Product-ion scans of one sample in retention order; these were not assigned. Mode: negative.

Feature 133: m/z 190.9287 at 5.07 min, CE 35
| m/z | rel. int. |
|---|---|
| 146.840 | 100 |

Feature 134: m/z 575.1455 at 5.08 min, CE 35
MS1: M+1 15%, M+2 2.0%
| m/z | rel. int. |
|---|---|
| 484.935 | 38 |
| 490.948 | 26 |
| 500.884 | 68 |
| 528.803 | 100 |
| 530.619 | 21 |
| 531.594 | 27 |
| 547.604 | 21 |
| 553.395 | 70 |
| 556.917 | 63 |
| 557.549 | 24 |

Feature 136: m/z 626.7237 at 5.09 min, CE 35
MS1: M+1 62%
| m/z | rel. int. |
|---|---|
| 366.998 | 29 |
| 443.430 | 38 |
| 482.974 | 67 |
| 484.832 | 24 |
| 509.871 | 33 |
| 530.086 | 50 |
| 537.403 | 75 |
| 565.140 | 100 |
| 572.282 | 23 |
| 600.873 | 29 |

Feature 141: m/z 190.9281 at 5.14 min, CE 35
| m/z | rel. int. |
|---|---|
| 146.874 | 100 |

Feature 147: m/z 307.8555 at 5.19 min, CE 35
| m/z | rel. int. |
|---|---|
| 217.901 | 4 |
| 261.177 | 3 |
| 262.080 | 3 |
| 263.872 | 100 |

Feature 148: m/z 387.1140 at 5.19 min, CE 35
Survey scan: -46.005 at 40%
| m/z | rel. int. |
|---|---|
| 341.180 | 100 |
| 342.901 | 4 |

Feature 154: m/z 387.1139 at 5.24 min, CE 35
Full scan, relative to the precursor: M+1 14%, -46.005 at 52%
| m/z | rel. int. |
|---|---|
| 341.090 | 100 |

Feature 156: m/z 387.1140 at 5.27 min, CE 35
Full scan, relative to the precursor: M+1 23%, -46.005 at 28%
| m/z | rel. int. |
|---|---|
| 341.189 | 100 |

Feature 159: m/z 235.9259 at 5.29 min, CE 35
| m/z | rel. int. |
|---|---|
| 145.842 | 100 |
| 191.840 | 24 |

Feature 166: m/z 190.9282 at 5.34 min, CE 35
| m/z | rel. int. |
|---|---|
| 146.878 | 100 |

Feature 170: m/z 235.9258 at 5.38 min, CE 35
| m/z | rel. int. |
|---|---|
| 145.839 | 100 |
| 191.989 | 13 |

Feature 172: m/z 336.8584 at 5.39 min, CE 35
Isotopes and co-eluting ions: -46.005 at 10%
| m/z | rel. int. |
|---|---|
| 147.015 | 8 |
| 188.877 | 3 |
| 190.859 | 87 |
| 263.015 | 14 |
| 290.819 | 14 |
| 292.961 | 100 |

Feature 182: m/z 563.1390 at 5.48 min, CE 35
| m/z | rel. int. |
|---|---|
| 269.190 | 100 |
| 431.215 | 26 |
| 443.256 | 5 |

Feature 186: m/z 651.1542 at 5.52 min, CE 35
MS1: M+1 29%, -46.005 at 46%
| m/z | rel. int. |
|---|---|
| 496.452 | 18 |
| 504.964 | 13 |
| 560.730 | 32 |
| 576.953 | 15 |
| 590.958 | 12 |
| 604.982 | 100 |
| 605.804 | 21 |
| 607.520 | 33 |
| 620.788 | 39 |
| 633.054 | 25 |

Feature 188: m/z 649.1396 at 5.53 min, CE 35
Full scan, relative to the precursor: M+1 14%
| m/z | rel. int. |
|---|---|
| 465.370 | 8 |
| 558.689 | 30 |
| 559.674 | 9 |
| 574.811 | 9 |
| 602.884 | 38 |
| 605.445 | 100 |
| 620.944 | 14 |
| 625.588 | 33 |
| 626.769 | 11 |
| 631.152 | 29 |

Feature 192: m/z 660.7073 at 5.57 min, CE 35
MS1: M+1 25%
| m/z | rel. int. |
|---|---|
| 218.889 | 5 |
| 262.892 | 11 |
| 292.037 | 4 |
| 352.933 | 100 |
| 450.281 | 4 |
| 563.098 | 11 |
| 570.752 | 15 |
| 574.121 | 5 |
| 614.503 | 13 |
| 637.089 | 4 |

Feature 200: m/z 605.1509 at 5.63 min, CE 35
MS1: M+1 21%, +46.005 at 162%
| m/z | rel. int. |
|---|---|
| 269.130 | 100 |
| 311.279 | 5 |
| 443.395 | 7 |
| 473.276 | 54 |
| 515.955 | 7 |
| 545.224 | 43 |
| 545.868 | 7 |
| 563.333 | 42 |
| 586.910 | 5 |
| 588.437 | 6 |

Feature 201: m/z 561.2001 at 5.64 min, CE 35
| m/z | rel. int. |
|---|---|
| 415.223 | 44 |
| 471.092 | 69 |
| 486.692 | 50 |
| 515.143 | 77 |
| 516.074 | 66 |
| 517.059 | 75 |
| 517.810 | 65 |
| 518.987 | 100 |
| 533.600 | 39 |
| 537.902 | 91 |

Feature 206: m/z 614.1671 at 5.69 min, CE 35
| m/z | rel. int. |
|---|---|
| 322.936 | 47 |
| 362.375 | 12 |
| 468.054 | 24 |
| 469.671 | 20 |
| 521.915 | 24 |
| 523.134 | 76 |
| 538.390 | 16 |
| 568.072 | 47 |
| 569.742 | 24 |
| 590.841 | 100 |

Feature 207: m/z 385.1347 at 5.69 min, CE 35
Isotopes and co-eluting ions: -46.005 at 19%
| m/z | rel. int. |
|---|---|
| 267.308 | 4 |
| 297.317 | 3 |
| 339.062 | 100 |
| 339.727 | 7 |
| 362.126 | 8 |
| 367.028 | 4 |

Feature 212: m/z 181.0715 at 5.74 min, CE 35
| m/z | rel. int. |
|---|---|
| 88.970 | 29 |
| 101.000 | 38 |
| 112.916 | 13 |
| 118.953 | 36 |
| 130.976 | 16 |
| 136.984 | 6 |
| 143.016 | 13 |
| 148.976 | 12 |
| 161.030 | 9 |
| 163.003 | 100 |

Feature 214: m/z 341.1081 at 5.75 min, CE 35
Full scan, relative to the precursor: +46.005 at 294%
| m/z | rel. int. |
|---|---|
| 119.091 | 4 |
| 160.896 | 6 |
| 178.958 | 27 |
| 250.893 | 9 |
| 279.338 | 4 |
| 294.864 | 19 |
| 296.189 | 15 |
| 296.948 | 100 |
| 298.024 | 6 |
| 322.911 | 31 |

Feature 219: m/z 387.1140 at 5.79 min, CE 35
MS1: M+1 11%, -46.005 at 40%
| m/z | rel. int. |
|---|---|
| 341.082 | 100 |

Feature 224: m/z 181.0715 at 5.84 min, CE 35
| m/z | rel. int. |
|---|---|
| 70.970 | 6 |
| 100.887 | 43 |
| 112.954 | 9 |
| 118.909 | 36 |
| 130.931 | 14 |
| 136.944 | 9 |
| 142.919 | 14 |
| 148.965 | 11 |
| 160.953 | 7 |
| 162.989 | 100 |

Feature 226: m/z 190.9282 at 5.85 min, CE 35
| m/z | rel. int. |
|---|---|
| 146.926 | 100 |

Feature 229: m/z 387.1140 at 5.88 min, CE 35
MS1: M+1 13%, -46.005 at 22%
| m/z | rel. int. |
|---|---|
| 341.117 | 100 |

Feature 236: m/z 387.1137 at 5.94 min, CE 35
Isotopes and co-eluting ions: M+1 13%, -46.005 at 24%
| m/z | rel. int. |
|---|---|
| 341.229 | 100 |

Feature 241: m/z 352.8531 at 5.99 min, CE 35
| m/z | rel. int. |
|---|---|
| 190.874 | 5 |
| 218.896 | 8 |
| 262.876 | 100 |
| 264.882 | 10 |
| 306.936 | 3 |
| 308.876 | 11 |

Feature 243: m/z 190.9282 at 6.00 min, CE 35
| m/z | rel. int. |
|---|---|
| 146.827 | 100 |

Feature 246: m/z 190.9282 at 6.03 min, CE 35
| m/z | rel. int. |
|---|---|
| 146.832 | 100 |

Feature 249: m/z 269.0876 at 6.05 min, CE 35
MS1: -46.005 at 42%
| m/z | rel. int. |
|---|---|
| 182.970 | 6 |
| 223.022 | 100 |
| 225.071 | 16 |
| 225.854 | 4 |
| 241.056 | 3 |
| 250.857 | 8 |

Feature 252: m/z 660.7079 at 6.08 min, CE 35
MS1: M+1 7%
| m/z | rel. int. |
|---|---|
| 219.063 | 8 |
| 262.883 | 13 |
| 352.988 | 100 |
| 524.605 | 4 |
| 570.719 | 22 |
| 609.070 | 6 |
| 613.242 | 4 |
| 614.807 | 18 |
| 638.915 | 4 |
| 643.158 | 5 |

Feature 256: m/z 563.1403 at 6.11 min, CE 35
| m/z | rel. int. |
|---|---|
| 269.203 | 100 |
| 311.121 | 8 |
| 431.259 | 26 |
| 443.211 | 10 |

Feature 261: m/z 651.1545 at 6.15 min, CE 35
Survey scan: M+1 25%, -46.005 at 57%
| m/z | rel. int. |
|---|---|
| 473.864 | 18 |
| 560.716 | 100 |
| 562.899 | 32 |
| 577.748 | 15 |
| 584.580 | 15 |
| 596.782 | 15 |
| 598.241 | 30 |
| 604.519 | 100 |
| 606.266 | 82 |
| 636.910 | 38 |

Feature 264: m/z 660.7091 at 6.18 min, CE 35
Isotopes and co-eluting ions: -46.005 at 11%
| m/z | rel. int. |
|---|---|
| 219.153 | 5 |
| 263.037 | 18 |
| 352.956 | 100 |
| 570.716 | 23 |
| 572.746 | 8 |
| 614.188 | 9 |
| 614.959 | 6 |
| 642.254 | 4 |
| 653.095 | 8 |

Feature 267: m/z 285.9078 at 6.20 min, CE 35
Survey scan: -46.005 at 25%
| m/z | rel. int. |
|---|---|
| 239.983 | 100 |
| 241.994 | 4 |

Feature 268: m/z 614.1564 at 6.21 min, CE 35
| m/z | rel. int. |
|---|---|
| 272.249 | 20 |
| 290.169 | 51 |
| 374.181 | 34 |
| 468.104 | 18 |
| 470.799 | 25 |
| 523.731 | 33 |
| 525.892 | 100 |
| 540.805 | 46 |
| 552.853 | 19 |
| 567.988 | 24 |

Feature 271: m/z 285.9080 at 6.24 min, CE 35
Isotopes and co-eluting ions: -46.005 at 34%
| m/z | rel. int. |
|---|---|
| 239.913 | 100 |
| 242.028 | 10 |
| 243.142 | 3 |
| 250.040 | 4 |

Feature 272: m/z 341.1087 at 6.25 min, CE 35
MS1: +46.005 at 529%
| m/z | rel. int. |
|---|---|
| 118.907 | 9 |
| 160.951 | 12 |
| 179.079 | 18 |
| 190.925 | 11 |
| 208.848 | 11 |
| 294.355 | 11 |
| 295.017 | 57 |
| 296.915 | 100 |
| 312.859 | 14 |
| 322.935 | 26 |

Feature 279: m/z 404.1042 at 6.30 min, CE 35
| m/z | rel. int. |
|---|---|
| 259.953 | 11 |
| 313.845 | 13 |
| 319.825 | 18 |
| 330.074 | 12 |
| 358.109 | 67 |
| 359.979 | 100 |
| 371.857 | 44 |
| 373.977 | 21 |
| 376.053 | 16 |
| 380.868 | 42 |

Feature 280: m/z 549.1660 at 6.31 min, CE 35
| m/z | rel. int. |
|---|---|
| 412.966 | 5 |
| 415.107 | 6 |
| 421.104 | 9 |
| 435.658 | 20 |
| 461.731 | 7 |
| 476.577 | 5 |
| 503.022 | 100 |
| 518.241 | 24 |
| 526.977 | 36 |
| 540.487 | 36 |

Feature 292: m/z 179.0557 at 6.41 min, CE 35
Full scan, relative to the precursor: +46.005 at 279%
| m/z | rel. int. |
|---|---|
| 88.868 | 7 |
| 119.092 | 5 |
| 130.996 | 3 |
| 134.891 | 100 |
| 143.028 | 9 |
| 161.085 | 19 |

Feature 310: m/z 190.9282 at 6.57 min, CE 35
| m/z | rel. int. |
|---|---|
| 146.879 | 100 |

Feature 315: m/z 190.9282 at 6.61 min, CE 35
| m/z | rel. int. |
|---|---|
| 146.845 | 100 |

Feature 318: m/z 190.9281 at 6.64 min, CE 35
| m/z | rel. int. |
|---|---|
| 146.931 | 100 |

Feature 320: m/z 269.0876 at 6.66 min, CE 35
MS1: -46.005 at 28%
| m/z | rel. int. |
|---|---|
| 148.959 | 7 |
| 200.991 | 4 |
| 223.029 | 100 |
| 225.163 | 28 |
| 251.062 | 18 |

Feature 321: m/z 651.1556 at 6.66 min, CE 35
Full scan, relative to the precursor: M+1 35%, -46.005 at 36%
| m/z | rel. int. |
|---|---|
| 343.055 | 22 |
| 504.592 | 24 |
| 566.417 | 20 |
| 578.921 | 25 |
| 583.840 | 75 |
| 593.605 | 13 |
| 604.555 | 26 |
| 605.460 | 18 |
| 606.619 | 36 |
| 623.341 | 100 |

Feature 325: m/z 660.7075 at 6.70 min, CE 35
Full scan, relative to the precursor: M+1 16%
| m/z | rel. int. |
|---|---|
| 218.811 | 23 |
| 262.816 | 8 |
| 352.915 | 100 |
| 469.660 | 9 |
| 517.596 | 16 |
| 563.382 | 14 |
| 570.762 | 17 |
| 615.002 | 16 |
| 637.272 | 23 |
| 655.001 | 10 |

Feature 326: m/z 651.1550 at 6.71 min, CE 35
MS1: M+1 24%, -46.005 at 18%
| m/z | rel. int. |
|---|---|
| 342.894 | 14 |
| 504.905 | 54 |
| 532.629 | 24 |
| 576.557 | 13 |
| 604.998 | 100 |
| 605.961 | 50 |
| 608.037 | 24 |
| 633.981 | 39 |

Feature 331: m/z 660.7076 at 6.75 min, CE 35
| m/z | rel. int. |
|---|---|
| 219.002 | 5 |
| 229.278 | 6 |
| 262.800 | 35 |
| 353.002 | 100 |
| 469.770 | 6 |
| 480.794 | 11 |
| 570.796 | 11 |
| 602.996 | 9 |
| 637.685 | 13 |
| 643.512 | 5 |

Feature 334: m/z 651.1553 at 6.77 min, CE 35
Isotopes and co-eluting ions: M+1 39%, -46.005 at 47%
| m/z | rel. int. |
|---|---|
| 501.361 | 33 |
| 503.136 | 23 |
| 505.804 | 31 |
| 521.775 | 28 |
| 561.860 | 15 |
| 605.194 | 90 |
| 606.962 | 100 |
| 622.413 | 19 |
| 623.756 | 75 |
| 628.446 | 59 |

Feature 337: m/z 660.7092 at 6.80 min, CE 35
| m/z | rel. int. |
|---|---|
| 262.968 | 28 |
| 352.368 | 29 |
| 353.009 | 100 |
| 481.037 | 6 |
| 570.858 | 35 |
| 614.407 | 34 |
| 616.424 | 16 |
| 617.722 | 8 |
| 637.808 | 5 |
| 651.710 | 4 |

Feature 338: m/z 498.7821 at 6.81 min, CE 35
| m/z | rel. int. |
|---|---|
| 191.023 | 34 |
| 216.885 | 11 |
| 352.870 | 100 |
| 407.046 | 6 |
| 408.803 | 16 |
| 410.798 | 5 |
| 436.094 | 5 |
| 437.335 | 9 |
| 452.764 | 29 |
| 453.547 | 15 |

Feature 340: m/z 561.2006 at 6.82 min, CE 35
| m/z | rel. int. |
|---|---|
| 418.890 | 31 |
| 426.664 | 33 |
| 471.077 | 87 |
| 471.816 | 46 |
| 488.222 | 20 |
| 492.956 | 18 |
| 493.801 | 100 |
| 516.170 | 47 |
| 542.903 | 87 |
| 551.849 | 21 |

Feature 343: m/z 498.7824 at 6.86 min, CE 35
| m/z | rel. int. |
|---|---|
| 190.937 | 20 |
| 341.162 | 7 |
| 348.840 | 6 |
| 352.941 | 100 |
| 408.997 | 6 |
| 452.187 | 9 |
| 454.992 | 8 |
| 455.807 | 6 |
| 475.716 | 7 |
| 485.018 | 8 |

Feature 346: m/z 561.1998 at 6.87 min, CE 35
| m/z | rel. int. |
|---|---|
| 341.388 | 17 |
| 385.035 | 13 |
| 415.932 | 14 |
| 470.797 | 100 |
| 486.782 | 22 |
| 515.297 | 32 |
| 518.016 | 33 |
| 537.874 | 79 |
| 542.614 | 53 |
| 552.087 | 16 |

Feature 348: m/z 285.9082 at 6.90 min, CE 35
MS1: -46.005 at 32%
| m/z | rel. int. |
|---|---|
| 239.982 | 100 |
| 242.056 | 8 |

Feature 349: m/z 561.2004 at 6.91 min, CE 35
| m/z | rel. int. |
|---|---|
| 399.086 | 34 |
| 426.888 | 22 |
| 484.487 | 26 |
| 498.814 | 22 |
| 506.398 | 31 |
| 515.055 | 100 |
| 516.676 | 49 |
| 517.621 | 21 |
| 543.804 | 66 |
| 551.631 | 19 |

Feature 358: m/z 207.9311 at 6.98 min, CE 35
| m/z | rel. int. |
|---|---|
| 125.060 | 6 |
| 145.915 | 100 |
| 162.049 | 43 |
| 190.020 | 3 |

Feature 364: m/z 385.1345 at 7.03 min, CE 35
| m/z | rel. int. |
|---|---|
| 339.142 | 100 |
| 340.922 | 3 |
| 366.812 | 10 |

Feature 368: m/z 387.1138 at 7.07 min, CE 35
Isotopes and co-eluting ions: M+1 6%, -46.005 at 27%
| m/z | rel. int. |
|---|---|
| 341.097 | 100 |

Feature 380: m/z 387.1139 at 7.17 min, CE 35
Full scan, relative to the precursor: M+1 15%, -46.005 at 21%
| m/z | rel. int. |
|---|---|
| 341.076 | 100 |

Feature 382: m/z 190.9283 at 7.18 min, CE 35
| m/z | rel. int. |
|---|---|
| 146.918 | 100 |

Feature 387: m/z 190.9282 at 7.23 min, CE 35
| m/z | rel. int. |
|---|---|
| 146.905 | 100 |

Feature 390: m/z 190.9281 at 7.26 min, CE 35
| m/z | rel. int. |
|---|---|
| 146.846 | 100 |

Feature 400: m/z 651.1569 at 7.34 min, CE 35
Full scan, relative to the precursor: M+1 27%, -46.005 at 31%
| m/z | rel. int. |
|---|---|
| 264.153 | 23 |
| 343.039 | 12 |
| 507.757 | 15 |
| 516.829 | 20 |
| 560.706 | 23 |
| 604.815 | 100 |
| 606.717 | 6 |
| 609.305 | 15 |
| 629.172 | 27 |
| 632.971 | 43 |

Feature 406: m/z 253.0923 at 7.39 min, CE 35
| m/z | rel. int. |
|---|---|
| 179.175 | 5 |
| 206.991 | 100 |
| 208.872 | 8 |
| 235.141 | 5 |

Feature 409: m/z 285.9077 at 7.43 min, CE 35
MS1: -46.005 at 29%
| m/z | rel. int. |
|---|---|
| 239.955 | 100 |
| 241.860 | 8 |

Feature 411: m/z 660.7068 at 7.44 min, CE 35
| m/z | rel. int. |
|---|---|
| 263.021 | 9 |
| 313.390 | 7 |
| 352.851 | 100 |
| 527.816 | 4 |
| 570.677 | 45 |
| 614.066 | 24 |
| 614.835 | 11 |
| 617.584 | 12 |
| 626.067 | 22 |
| 642.117 | 11 |

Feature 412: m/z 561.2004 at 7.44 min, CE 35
| m/z | rel. int. |
|---|---|
| 414.847 | 13 |
| 415.998 | 22 |
| 417.800 | 23 |
| 426.929 | 76 |
| 472.982 | 34 |
| 476.913 | 100 |
| 514.921 | 90 |
| 517.398 | 83 |
| 537.945 | 12 |
| 542.853 | 27 |

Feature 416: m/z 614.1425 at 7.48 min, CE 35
| m/z | rel. int. |
|---|---|
| 271.848 | 37 |
| 328.085 | 32 |
| 523.991 | 82 |
| 524.737 | 45 |
| 525.753 | 59 |
| 568.089 | 100 |
| 569.474 | 45 |
| 596.129 | 22 |
| 597.015 | 19 |
| 605.850 | 32 |

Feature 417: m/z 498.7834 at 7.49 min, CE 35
| m/z | rel. int. |
|---|---|
| 190.998 | 15 |
| 352.858 | 100 |
| 365.136 | 18 |
| 403.238 | 21 |
| 409.092 | 40 |
| 409.998 | 12 |
| 452.841 | 29 |
| 454.036 | 21 |
| 454.728 | 10 |
| 480.987 | 9 |

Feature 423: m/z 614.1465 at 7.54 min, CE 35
| m/z | rel. int. |
|---|---|
| 272.044 | 40 |
| 359.015 | 37 |
| 422.779 | 62 |
| 452.152 | 100 |
| 463.739 | 21 |
| 530.165 | 23 |
| 539.560 | 41 |
| 554.290 | 27 |
| 559.818 | 34 |
| 582.658 | 48 |

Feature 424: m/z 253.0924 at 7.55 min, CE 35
| m/z | rel. int. |
|---|---|
| 206.944 | 100 |
| 208.912 | 6 |

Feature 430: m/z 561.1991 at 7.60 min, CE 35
| m/z | rel. int. |
|---|---|
| 382.120 | 64 |
| 412.221 | 46 |
| 414.956 | 58 |
| 432.287 | 66 |
| 499.690 | 63 |
| 504.578 | 100 |
| 508.068 | 74 |
| 515.605 | 40 |
| 529.806 | 49 |
| 542.949 | 96 |

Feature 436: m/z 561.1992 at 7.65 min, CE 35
| m/z | rel. int. |
|---|---|
| 160.983 | 9 |
| 414.722 | 7 |
| 422.980 | 43 |
| 463.546 | 28 |
| 470.996 | 35 |
| 487.000 | 21 |
| 498.679 | 65 |
| 514.402 | 14 |
| 530.640 | 100 |
| 543.560 | 20 |

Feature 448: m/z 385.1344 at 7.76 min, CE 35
| m/z | rel. int. |
|---|---|
| 339.121 | 100 |
| 339.956 | 4 |
| 341.989 | 4 |
| 367.012 | 5 |

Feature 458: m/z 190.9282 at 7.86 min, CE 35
| m/z | rel. int. |
|---|---|
| 146.830 | 100 |

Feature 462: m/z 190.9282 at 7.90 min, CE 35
| m/z | rel. int. |
|---|---|
| 146.921 | 100 |

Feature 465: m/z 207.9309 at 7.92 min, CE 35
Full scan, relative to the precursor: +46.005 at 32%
| m/z | rel. int. |
|---|---|
| 145.810 | 100 |
| 161.007 | 8 |
| 162.024 | 38 |
| 163.078 | 6 |
| 163.906 | 89 |

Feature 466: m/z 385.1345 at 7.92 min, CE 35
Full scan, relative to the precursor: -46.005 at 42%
| m/z | rel. int. |
|---|---|
| 194.781 | 3 |
| 339.122 | 100 |
| 349.171 | 5 |

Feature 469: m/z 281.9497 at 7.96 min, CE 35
| m/z | rel. int. |
|---|---|
| 235.974 | 100 |
| 238.163 | 3 |
| 253.745 | 4 |

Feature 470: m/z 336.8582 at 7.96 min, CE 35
| m/z | rel. int. |
|---|---|
| 100.913 | 6 |
| 146.993 | 13 |
| 190.945 | 100 |
| 248.833 | 4 |
| 262.851 | 11 |
| 274.847 | 4 |
| 290.933 | 17 |
| 292.884 | 71 |
| 309.750 | 6 |
| 318.794 | 4 |

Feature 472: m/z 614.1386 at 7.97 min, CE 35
| m/z | rel. int. |
|---|---|
| 306.039 | 22 |
| 467.720 | 22 |
| 523.732 | 100 |
| 525.682 | 42 |
| 540.551 | 10 |
| 542.195 | 13 |
| 552.057 | 17 |
| 553.190 | 14 |
| 563.406 | 9 |
| 567.942 | 51 |

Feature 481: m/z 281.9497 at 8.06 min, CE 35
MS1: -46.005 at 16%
| m/z | rel. int. |
|---|---|
| 236.001 | 100 |
| 237.917 | 7 |
| 263.981 | 3 |

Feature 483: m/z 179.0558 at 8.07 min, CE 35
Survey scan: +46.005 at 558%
| m/z | rel. int. |
|---|---|
| 86.978 | 3 |
| 100.984 | 5 |
| 134.949 | 100 |
| 137.025 | 8 |
| 149.107 | 4 |
| 150.970 | 8 |
| 160.847 | 6 |
| 163.988 | 7 |

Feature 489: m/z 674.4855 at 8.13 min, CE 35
| m/z | rel. int. |
|---|---|
| 526.486 | 16 |
| 582.807 | 16 |
| 589.967 | 19 |
| 621.639 | 29 |
| 627.716 | 43 |
| 628.901 | 100 |
| 631.065 | 33 |
| 650.911 | 34 |
| 655.970 | 38 |
| 656.657 | 18 |

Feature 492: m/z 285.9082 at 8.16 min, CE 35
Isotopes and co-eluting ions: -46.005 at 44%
| m/z | rel. int. |
|---|---|
| 239.961 | 100 |
| 241.191 | 3 |

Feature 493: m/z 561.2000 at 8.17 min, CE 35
| m/z | rel. int. |
|---|---|
| 217.088 | 43 |
| 269.288 | 70 |
| 370.067 | 33 |
| 470.882 | 76 |
| 476.753 | 37 |
| 486.913 | 36 |
| 515.742 | 72 |
| 519.605 | 42 |
| 543.011 | 34 |
| 543.654 | 100 |

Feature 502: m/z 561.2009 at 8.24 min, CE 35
| m/z | rel. int. |
|---|---|
| 409.137 | 94 |
| 413.280 | 57 |
| 414.697 | 100 |
| 473.061 | 36 |
| 473.865 | 21 |
| 514.589 | 52 |
| 523.745 | 37 |
| 533.143 | 24 |
| 542.777 | 30 |
| 543.973 | 67 |

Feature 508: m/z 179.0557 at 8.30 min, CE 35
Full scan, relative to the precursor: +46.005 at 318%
| m/z | rel. int. |
|---|---|
| 81.008 | 4 |
| 88.992 | 5 |
| 118.962 | 8 |
| 134.969 | 100 |
| 136.941 | 5 |
| 143.004 | 6 |
| 150.823 | 11 |
| 151.884 | 7 |
| 161.018 | 13 |
| 164.118 | 3 |

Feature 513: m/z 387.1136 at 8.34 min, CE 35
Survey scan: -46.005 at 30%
| m/z | rel. int. |
|---|---|
| 341.092 | 100 |
| 369.182 | 6 |

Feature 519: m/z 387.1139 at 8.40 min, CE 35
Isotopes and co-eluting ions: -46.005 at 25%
| m/z | rel. int. |
|---|---|
| 341.108 | 100 |
| 368.899 | 6 |

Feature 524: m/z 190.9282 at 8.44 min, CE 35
| m/z | rel. int. |
|---|---|
| 146.932 | 100 |

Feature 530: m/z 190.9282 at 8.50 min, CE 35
| m/z | rel. int. |
|---|---|
| 146.822 | 100 |

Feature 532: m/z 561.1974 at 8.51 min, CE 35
| m/z | rel. int. |
|---|---|
| 308.861 | 20 |
| 366.790 | 6 |
| 370.087 | 5 |
| 393.055 | 12 |
| 426.928 | 24 |
| 470.532 | 10 |
| 500.025 | 4 |
| 514.828 | 100 |
| 516.836 | 28 |
| 537.916 | 32 |

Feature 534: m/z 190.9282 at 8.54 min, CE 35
| m/z | rel. int. |
|---|---|
| 146.841 | 100 |

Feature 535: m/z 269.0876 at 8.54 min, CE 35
| m/z | rel. int. |
|---|---|
| 205.944 | 4 |
| 212.909 | 3 |
| 223.038 | 100 |
| 223.954 | 5 |
| 225.118 | 26 |
| 227.065 | 4 |
| 251.104 | 8 |

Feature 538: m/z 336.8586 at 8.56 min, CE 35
| m/z | rel. int. |
|---|---|
| 146.893 | 35 |
| 190.942 | 100 |
| 192.013 | 4 |
| 206.971 | 5 |
| 262.980 | 15 |
| 269.005 | 8 |
| 274.150 | 6 |
| 290.950 | 23 |
| 292.992 | 78 |
| 322.246 | 5 |

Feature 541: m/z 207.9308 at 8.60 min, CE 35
| m/z | rel. int. |
|---|---|
| 101.859 | 3 |
| 145.934 | 100 |
| 160.873 | 11 |
| 161.993 | 39 |
| 165.024 | 9 |
| 180.010 | 4 |

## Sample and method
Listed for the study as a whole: Petroselinum crispum, blank sample
MS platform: LTQ-FT (Thermo Fisher Scientific)
This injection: treatment: cultivation shelf grown, 34S labeled; cultivar: Paramount; organism: Petroselinum crispum; tissue: root
Data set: LC-MS analysis of parsley
Repository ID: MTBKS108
